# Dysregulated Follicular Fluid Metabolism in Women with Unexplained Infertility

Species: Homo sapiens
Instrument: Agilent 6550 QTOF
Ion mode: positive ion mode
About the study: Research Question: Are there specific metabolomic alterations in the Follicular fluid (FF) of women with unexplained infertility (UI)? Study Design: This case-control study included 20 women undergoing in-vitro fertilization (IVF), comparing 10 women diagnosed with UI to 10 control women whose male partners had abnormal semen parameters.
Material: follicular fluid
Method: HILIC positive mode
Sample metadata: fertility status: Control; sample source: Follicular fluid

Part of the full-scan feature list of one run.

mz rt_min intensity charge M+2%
154.132 15.44 2.7e3 - -
624.333 15.44 2.6e3 - -
449.204 15.44 2.3e3 - -
244.117 15.44 1.7e3 - -
141.035 15.51 4.4e3 - -
256.174 15.51 1.9e3 - -
317.190 15.51 1.8e3 - -
408.198 15.56 4.8e3 - -
267.125 15.56 4.2e3 - -
311.123 15.56 4.0e3 - -
396.218 15.56 2.7e3 - -
540.289 15.56 2.6e3 - -
446.249 15.56 2.4e3 - -
455.265 15.56 2.2e3 - -
606.323 15.56 2.0e3 - -
104.999 15.62 4.2e3 - -
462.268 15.62 3.2e3 - -
161.091 15.62 1.6e3 - -
292.132 15.62 1.6e3 - -
526.303 15.62 1.5e3 - -
412.254 15.69 2.4e3 - -
410.240 15.69 2.3e3 - -
551.314 15.69 2.2e3 - -
384.230 15.69 2.0e3 - -
447.260 15.69 1.8e3 - -
360.097 15.69 1.7e3 - -
388.244 15.74 2.5e3 - -
319.164 15.74 2.1e3 - -
193.069 15.74 1.7e3 - -
238.109 15.80 3.0e3 - -
332.125 15.80 2.2e3 - -
195.057 15.80 2.1e3 - -
127.104 15.80 1.9e3 - -
287.131 15.80 1.9e3 - -
508.239 15.88 3.5e3 - -
463.237 15.88 3.0e3 - -
261.125 15.88 2.6e3 - -
156.960 15.88 2.3e3 - -
370.199 15.88 2.1e3 - -
578.326 15.88 1.8e3 - -
253.145 15.93 4.3e3 - -
139.023 15.93 3.9e3 - -
438.205 15.93 3.6e3 - -
538.302 15.93 1.9e3 - -
327.170 15.99 5.8e3 - -
291.096 15.99 2.8e3 - -
472.217 15.99 2.3e3 - -
345.164 15.99 1.8e3 - -
504.249 16.11 3.7e3 - -
381.213 16.11 3.7e3 - -
340.153 16.11 3.1e3 - -
481.251 16.11 3.0e3 - -
118.000 16.11 2.8e3 - -
544.291 16.11 2.3e3 - -
173.061 16.17 5.1e3 - -
453.240 16.17 3.6e3 - -
566.309 16.17 2.2e3 - -
502.226 16.17 2.0e3 - -
550.122 16.17 2.0e3 - -
383.197 16.17 2.0e3 - -
332.882 16.17 1.9e3 - -
121.075 16.17 1.8e3 - -
238.127 16.17 1.8e3 - -
205.084 16.24 6.1e3 - -
237.022 16.24 6.0e3 - -
511.285 16.24 3.8e3 - -
339.161 16.24 3.3e3 - -
138.054 16.24 3.0e3 - -
495.289 16.24 2.5e3 - -
488.248 16.24 1.8e3 - -
111.080 16.24 1.7e3 - -
100.111 16.24 1.6e3 - -
163.041 16.29 7.1e3 - -
188.090 16.29 6.8e3 - -
146.088 16.29 4.0e3 - -
467.262 16.29 2.8e3 - -
176.099 16.29 2.7e3 - -
282.148 16.29 2.1e3 - -
296.174 16.29 1.7e3 - -
254.142 16.35 4.3e3 - -
407.156 16.35 3.3e3 - -
129.035 16.35 3.3e3 - -
466.232 16.35 2.5e3 - -
341.219 16.35 2.0e3 - -
200.072 16.35 1.9e3 - -
418.177 16.35 1.6e3 - -
257.022 16.42 6.7e3 - -
134.026 16.42 4.5e3 - -
278.107 16.42 2.5e3 - -
275.033 16.47 3.7e3 - -
460.259 16.47 3.1e3 - -
231.094 16.47 3.0e3 - -
244.224 16.47 2.7e3 - -
396.214 16.47 2.5e3 - -
444.245 16.47 2.4e3 - -
293.184 16.47 2.4e3 - -
125.069 16.47 1.8e3 - -
379.234 16.53 7.1e3 - -
251.087 16.53 6.8e3 - -
608.266 16.53 6.4e3 - -
254.245 16.53 5.1e3 - -
300.287 16.53 4.5e3 - -
362.211 16.53 3.6e3 - -
202.215 16.53 2.9e3 - -
288.250 16.53 2.6e3 - -
496.334 16.53 2.4e3 - -
120.082 16.53 2.0e3 - -
607.259 16.58 6.5e3 - -
291.192 16.58 5.3e3 - -
502.310 16.58 4.2e3 - -
486.287 16.58 3.7e3 - -
318.297 16.58 3.3e3 - -
402.353 16.58 2.6e3 - -
299.303 16.58 2.5e3 - -
412.223 16.58 2.4e3 - -
312.359 16.64 5.1e3 - -
263.076 16.64 4.7e3 - -
314.338 16.70 3.6e3 - -
103.954 16.70 3.5e3 - -
263.881 16.76 3.4e3 - -
307.185 16.76 2.9e3 - -
264.086 16.76 2.3e3 - -
396.219 16.76 2.3e3 - -
517.420 16.82 4.6e3 - -
500.265 16.82 3.6e3 - -
399.203 16.82 2.3e3 - -
502.671 16.88 4.7e3 3 -
134.070 16.88 3.2e3 - -
456.241 16.88 3.1e3 - -
836.607 16.94 6.8e3 - -
749.509 16.94 6.3e3 1 -
591.416 16.94 5.4e3 - -
281.292 16.94 3.7e3 - -
496.270 16.94 3.0e3 - -
773.644 16.99 5.1e3 - -
551.319 16.99 3.8e3 - -
267.123 16.99 3.3e3 - -
146.979 16.99 2.8e3 - -
271.101 16.99 2.8e3 - -
300.198 16.99 2.6e3 - -
310.308 17.06 4.4e3 - -
337.006 17.06 3.9e3 - -
378.201 17.06 2.1e3 - -
411.107 17.12 4.5e3 - -
827.690 17.12 4.1e3 - -
337.211 17.12 2.7e3 - -
878.692 17.17 3.8e3 - -
323.164 17.17 3.7e3 - -
303.134 17.17 3.0e3 - -
568.563 17.17 2.8e3 - -
474.235 17.17 2.8e3 - -
265.001 17.17 2.5e3 - -
223.974 17.17 2.5e3 - -
319.165 17.17 2.4e3 - -
377.184 17.17 2.0e3 - -
429.118 17.24 5.3e3 - -
485.353 17.24 4.2e3 - -
700.567 17.24 3.7e3 - -
384.768 17.24 3.4e3 - -
550.623 17.24 2.7e3 - -
545.280 17.24 2.5e3 - -
449.239 17.24 2.4e3 - -
355.016 17.30 6.6e3 - -
469.131 17.30 5.6e3 - -
243.181 17.30 5.4e3 - -
439.374 17.30 5.0e3 - -
714.587 17.30 4.6e3 - -
728.597 17.30 4.0e3 - -
339.159 17.30 3.8e3 - -
243.111 17.30 3.5e3 - -
229.098 17.30 3.0e3 - -
411.343 17.30 2.9e3 - -
360.095 17.36 7.2e3 - -
471.088 17.36 5.4e3 - -
596.394 17.36 4.1e3 - -
404.142 17.36 4.1e3 - -
475.291 17.36 4.1e3 - -
568.362 17.36 3.6e3 - -
675.169 17.36 3.6e3 - -
393.116 17.36 3.5e3 - -
431.153 17.36 3.4e3 - -
244.109 17.36 3.1e3 - -
268.155 17.36 2.9e3 - -
842.702 17.42 6.6e3 - -
790.682 17.42 6.2e3 - -
467.404 17.42 5.5e3 - -
726.651 17.42 4.4e3 - -
304.079 17.42 3.4e3 - -
828.688 17.42 3.2e3 - -
856.719 17.49 5.7e3 - -
317.111 17.49 5.0e3 - -
376.148 17.49 2.4e3 - -
903.732 17.54 7.1e3 - -
521.451 17.54 6.4e3 - -
884.751 17.54 6.3e3 - -
509.452 17.54 6.1e3 - -
599.497 17.54 5.0e3 - -
858.743 17.54 4.6e3 - -
922.770 17.54 4.4e3 - -
547.468 17.54 4.1e3 - -
